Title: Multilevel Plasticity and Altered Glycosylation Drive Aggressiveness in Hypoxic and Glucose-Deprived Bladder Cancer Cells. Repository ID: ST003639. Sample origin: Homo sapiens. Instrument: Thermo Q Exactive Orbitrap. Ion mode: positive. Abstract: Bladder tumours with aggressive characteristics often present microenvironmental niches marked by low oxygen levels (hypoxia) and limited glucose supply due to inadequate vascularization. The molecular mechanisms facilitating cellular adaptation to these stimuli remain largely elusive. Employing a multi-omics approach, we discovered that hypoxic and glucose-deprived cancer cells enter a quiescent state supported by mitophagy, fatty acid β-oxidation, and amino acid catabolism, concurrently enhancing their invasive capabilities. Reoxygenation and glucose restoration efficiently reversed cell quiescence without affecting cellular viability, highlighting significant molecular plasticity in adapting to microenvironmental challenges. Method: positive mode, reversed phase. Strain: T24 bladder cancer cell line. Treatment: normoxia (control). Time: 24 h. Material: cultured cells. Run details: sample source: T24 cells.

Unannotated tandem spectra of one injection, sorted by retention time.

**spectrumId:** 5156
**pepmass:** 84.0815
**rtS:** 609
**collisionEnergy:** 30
   mass/charge         I(rel)
       50.5829             90
       51.5897             85
       70.7185            100
       82.4961             94

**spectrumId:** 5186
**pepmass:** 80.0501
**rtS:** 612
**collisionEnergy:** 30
   mass/charge         I(rel)
       53.0395              1
       61.0116              1
       63.9987              5
       80.0502            100

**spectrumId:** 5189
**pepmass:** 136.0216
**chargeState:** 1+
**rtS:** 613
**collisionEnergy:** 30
   mass/charge         I(rel)
      109.0111              2
      136.0217            100

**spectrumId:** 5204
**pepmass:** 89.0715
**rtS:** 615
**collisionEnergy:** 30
   mass/charge         I(rel)
       72.0452            100
       89.0716              7

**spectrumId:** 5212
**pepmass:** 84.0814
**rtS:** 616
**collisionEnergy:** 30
   mass/charge         I(rel)
       51.0236             59
       69.9492             74
       72.0409             79
       84.0815            100

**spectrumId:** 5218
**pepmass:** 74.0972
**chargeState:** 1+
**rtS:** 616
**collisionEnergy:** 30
   mass/charge         I(rel)
       56.0504              1
       57.0455              1
       74.0972            100

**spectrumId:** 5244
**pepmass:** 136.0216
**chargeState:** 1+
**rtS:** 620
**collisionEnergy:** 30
   mass/charge         I(rel)
      109.0112              1
      136.0217            100

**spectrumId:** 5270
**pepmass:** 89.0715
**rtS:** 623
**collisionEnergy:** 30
   mass/charge         I(rel)
       72.0452            100
       89.0716              8

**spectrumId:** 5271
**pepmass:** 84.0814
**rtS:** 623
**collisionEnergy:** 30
   mass/charge         I(rel)
       71.3150            100

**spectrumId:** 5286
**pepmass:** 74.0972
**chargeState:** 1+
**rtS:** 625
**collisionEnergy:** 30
   mass/charge         I(rel)
       50.9131              1
       51.5153              1
       54.6708              1
       61.7182              1
       63.7634              1
       74.0972            100

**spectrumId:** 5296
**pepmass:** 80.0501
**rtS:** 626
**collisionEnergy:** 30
   mass/charge         I(rel)
       53.0394              2
       63.9985              3
       80.0502            100

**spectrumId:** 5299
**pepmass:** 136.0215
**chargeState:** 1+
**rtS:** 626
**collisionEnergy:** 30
   mass/charge         I(rel)
      109.0112              2
      136.0216            100

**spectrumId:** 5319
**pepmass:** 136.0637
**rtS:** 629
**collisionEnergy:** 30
   mass/charge         I(rel)
      109.0111            100
      136.0609             52

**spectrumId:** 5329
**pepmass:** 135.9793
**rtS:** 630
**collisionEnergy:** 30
   mass/charge         I(rel)
      109.0112            100
      135.9802             31

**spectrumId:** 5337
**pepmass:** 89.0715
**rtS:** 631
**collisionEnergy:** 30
   mass/charge         I(rel)
       72.0452            100
       89.0717              7

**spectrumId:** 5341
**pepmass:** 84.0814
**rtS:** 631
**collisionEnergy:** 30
   mass/charge         I(rel)
       51.3818             75
       54.2547             80
       55.3073             95
       55.4357            100

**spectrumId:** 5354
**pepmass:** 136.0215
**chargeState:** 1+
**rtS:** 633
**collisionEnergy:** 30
   mass/charge         I(rel)
      109.0108              2
      136.0217            100

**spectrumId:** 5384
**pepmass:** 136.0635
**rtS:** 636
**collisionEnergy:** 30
   mass/charge         I(rel)
      109.0111            100
      136.0648             27

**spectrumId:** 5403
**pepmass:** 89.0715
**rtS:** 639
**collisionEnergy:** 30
   mass/charge         I(rel)
       72.0452            100
       89.0716              7

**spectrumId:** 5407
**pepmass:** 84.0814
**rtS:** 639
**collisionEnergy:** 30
   mass/charge         I(rel)
       53.1576             45
       54.6475             43
       58.2522             42
       61.7695             47
       64.3510             50
       66.3566             45
       84.0815            100

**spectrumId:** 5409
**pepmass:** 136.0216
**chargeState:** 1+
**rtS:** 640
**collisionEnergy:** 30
   mass/charge         I(rel)
      109.0108              1
      136.0217            100

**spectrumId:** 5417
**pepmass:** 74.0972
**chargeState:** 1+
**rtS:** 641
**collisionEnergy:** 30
   mass/charge         I(rel)
       56.0505              1
       56.9120              1
       74.0972            100

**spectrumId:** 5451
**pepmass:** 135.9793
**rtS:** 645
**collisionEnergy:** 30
   mass/charge         I(rel)
      109.0110            100

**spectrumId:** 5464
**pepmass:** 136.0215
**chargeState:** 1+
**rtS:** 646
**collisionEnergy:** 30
   mass/charge         I(rel)
      109.0110              2
      136.0217            100

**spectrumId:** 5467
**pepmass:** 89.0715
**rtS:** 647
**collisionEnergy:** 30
   mass/charge         I(rel)
       72.0452            100
       89.0716              7

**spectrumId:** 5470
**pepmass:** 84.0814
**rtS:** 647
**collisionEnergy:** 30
   mass/charge         I(rel)
       54.3480             61
       56.7617             62
       75.9386             75
       80.2815             83
       84.0818            100

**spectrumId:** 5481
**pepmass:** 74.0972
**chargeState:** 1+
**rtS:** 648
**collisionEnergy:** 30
   mass/charge         I(rel)
       56.0503              1
       60.9738              1
       74.0972            100

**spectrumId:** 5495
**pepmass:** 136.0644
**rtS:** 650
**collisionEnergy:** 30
   mass/charge         I(rel)
      109.0109            100
      136.0622             42

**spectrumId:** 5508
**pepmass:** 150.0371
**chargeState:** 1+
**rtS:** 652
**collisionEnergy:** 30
   mass/charge         I(rel)
      109.0110             11
      150.0373            100

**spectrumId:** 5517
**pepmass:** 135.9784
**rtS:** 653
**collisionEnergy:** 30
   mass/charge         I(rel)
      109.0111            100
      135.9784             31

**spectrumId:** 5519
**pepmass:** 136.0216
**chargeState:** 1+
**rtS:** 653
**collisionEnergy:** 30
   mass/charge         I(rel)
      109.0111              3
      136.0217            100

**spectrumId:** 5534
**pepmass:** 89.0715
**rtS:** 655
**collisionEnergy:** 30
   mass/charge         I(rel)
       72.0452            100
       89.0715              8

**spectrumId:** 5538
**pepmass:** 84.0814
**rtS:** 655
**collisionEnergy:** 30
   mass/charge         I(rel)
       59.8036             51
       60.9689             61
       61.2932             60
       84.0817            100

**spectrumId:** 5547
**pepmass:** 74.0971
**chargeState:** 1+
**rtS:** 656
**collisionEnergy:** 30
   mass/charge         I(rel)
       56.0503              1
       74.0972            100

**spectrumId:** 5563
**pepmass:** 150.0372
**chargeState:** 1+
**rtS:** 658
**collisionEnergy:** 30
   mass/charge         I(rel)
      109.0112             11
      150.0374            100

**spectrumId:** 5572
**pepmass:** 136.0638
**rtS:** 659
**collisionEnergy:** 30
   mass/charge         I(rel)
      109.0112            100
      136.0620             71

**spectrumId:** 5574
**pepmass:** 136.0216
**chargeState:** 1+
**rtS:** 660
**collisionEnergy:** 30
   mass/charge         I(rel)
      109.0111              2
      136.0218            100

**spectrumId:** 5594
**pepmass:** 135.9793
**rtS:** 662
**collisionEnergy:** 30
   mass/charge         I(rel)
      109.0109            100

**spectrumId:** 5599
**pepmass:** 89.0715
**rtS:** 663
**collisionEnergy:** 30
   mass/charge         I(rel)
       72.0452            100
       89.0716              8

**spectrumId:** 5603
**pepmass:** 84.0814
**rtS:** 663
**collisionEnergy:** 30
   mass/charge         I(rel)
       52.9226             72
       61.7271             70
       63.5710             70
       67.4041             75
       73.7981             76
       84.0815            100

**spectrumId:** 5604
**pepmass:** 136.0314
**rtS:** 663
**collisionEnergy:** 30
   mass/charge         I(rel)
       92.6196             50
      109.0110            100

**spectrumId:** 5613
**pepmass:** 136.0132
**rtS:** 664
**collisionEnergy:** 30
   mass/charge         I(rel)
      109.0112            100

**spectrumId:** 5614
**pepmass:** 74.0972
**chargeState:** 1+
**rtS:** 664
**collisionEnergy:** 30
   mass/charge         I(rel)
       69.0375              1
       74.0972            100

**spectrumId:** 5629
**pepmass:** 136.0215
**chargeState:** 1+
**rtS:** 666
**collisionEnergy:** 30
   mass/charge         I(rel)
      109.0114              1
      136.0218            100

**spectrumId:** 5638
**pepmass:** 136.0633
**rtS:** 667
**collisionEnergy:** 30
   mass/charge         I(rel)
      109.0112            100

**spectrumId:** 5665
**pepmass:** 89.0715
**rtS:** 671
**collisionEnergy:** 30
   mass/charge         I(rel)
       72.0452            100
       89.0716              6

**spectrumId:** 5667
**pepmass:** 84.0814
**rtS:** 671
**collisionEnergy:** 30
   mass/charge         I(rel)
       51.4528             68
       57.2305             60
       66.3996             84
       68.9516             71
       84.0812            100

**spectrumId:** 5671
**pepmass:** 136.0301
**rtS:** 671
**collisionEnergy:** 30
   mass/charge         I(rel)
      109.0110            100

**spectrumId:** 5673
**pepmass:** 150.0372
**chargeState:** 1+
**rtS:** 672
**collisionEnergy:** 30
   mass/charge         I(rel)
      109.0111             13
      150.0374            100

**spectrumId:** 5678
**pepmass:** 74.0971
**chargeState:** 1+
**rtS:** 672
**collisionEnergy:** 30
   mass/charge         I(rel)
       57.0457              1
       74.0972            100

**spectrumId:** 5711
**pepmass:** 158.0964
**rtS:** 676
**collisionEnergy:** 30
   mass/charge         I(rel)
      102.0917              7
      117.1026              2
      158.0966            100

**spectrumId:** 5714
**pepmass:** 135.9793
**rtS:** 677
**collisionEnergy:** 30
   mass/charge         I(rel)
      109.0112            100

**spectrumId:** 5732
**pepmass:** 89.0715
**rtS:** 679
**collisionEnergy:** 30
   mass/charge         I(rel)
       72.0452            100
       89.0717              9

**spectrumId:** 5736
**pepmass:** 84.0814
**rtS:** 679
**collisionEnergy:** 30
   mass/charge         I(rel)
       52.8643             68
       70.7191             81
       75.1763             89
       81.7715            100

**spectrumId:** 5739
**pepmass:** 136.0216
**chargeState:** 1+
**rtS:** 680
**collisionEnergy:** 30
   mass/charge         I(rel)
      109.0110              2
      136.0217            100

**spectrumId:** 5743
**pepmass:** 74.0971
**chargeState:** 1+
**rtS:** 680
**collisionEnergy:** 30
   mass/charge         I(rel)
       56.0503              1
       74.0972            100

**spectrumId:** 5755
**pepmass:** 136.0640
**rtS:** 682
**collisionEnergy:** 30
   mass/charge         I(rel)
      109.0113            100
      136.0625             33

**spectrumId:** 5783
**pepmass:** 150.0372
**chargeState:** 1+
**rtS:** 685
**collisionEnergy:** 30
   mass/charge         I(rel)
      109.0111             10
      150.0374            100

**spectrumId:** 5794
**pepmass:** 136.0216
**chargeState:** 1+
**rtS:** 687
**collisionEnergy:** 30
   mass/charge         I(rel)
      109.0111              2
      136.0217            100

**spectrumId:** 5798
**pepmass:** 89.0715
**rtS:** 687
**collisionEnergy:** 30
   mass/charge         I(rel)
       72.0452            100
       89.0715              7
